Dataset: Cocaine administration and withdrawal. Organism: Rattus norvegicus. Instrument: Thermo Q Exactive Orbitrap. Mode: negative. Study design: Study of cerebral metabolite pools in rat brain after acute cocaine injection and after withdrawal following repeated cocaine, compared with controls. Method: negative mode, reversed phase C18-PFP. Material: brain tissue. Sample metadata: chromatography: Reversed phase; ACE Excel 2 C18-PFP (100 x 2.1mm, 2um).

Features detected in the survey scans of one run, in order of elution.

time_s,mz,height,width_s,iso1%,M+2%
336,742.9,1.5e4,2,-,-
336,249.3,1.5e4,2,-,-
336,774.5,1.4e4,2,-,-
336,764.3,1.3e4,3,-,-
336,422.6,1.2e4,4,-,-
336,597.3,1.0e4,2,-,-
336,387.2,7.4e3,8,-,-
336,434.3,7.1e3,3,-,-
336,127.0,6.6e3,4,-,-
336,372.4,6.1e3,7,-,-
336,730.1,3.1e4,5,60,-
336,884.4,2.9e4,8,-,-
336,855.4,2.5e4,4,-,-
336,978.1,2.2e4,6,-,-
336,732.1,2.0e4,2,43,-
336,701.7,1.9e4,2,-,-
336,904.8,1.7e4,2,-,-
336,629.3,1.7e4,2,-,-
336,145.0,1.5e4,3,-,-
336,770.9,1.4e4,2,-,-
336,671.1,1.4e4,2,-,-
336,707.7,1.3e4,4,-,-
336,371.7,1.2e4,2,-,-
336,720.7,1.2e4,4,-,-
336,424.5,1.2e4,1,41,-
336,935.2,1.2e4,2,-,-
336,786.8,1.1e4,2,-,-
336,981.8,1.1e4,4,-,-
336,410.4,1.0e4,8,-,-
336,710.6,1.0e4,2,-,-
336,457.4,9.4e3,5,-,-
336,231.3,8.9e3,2,-,-
336,683.9,8.4e3,3,-,-
336,803.6,6.0e3,3,-,-
336,854.7,2.8e4,3,-,-
336,959.6,2.0e4,6,-,-
336,827.7,1.9e4,3,-,-
336,399.2,1.7e4,4,-,-
336,943.0,1.6e4,6,-,-
336,921.1,1.6e4,6,-,-
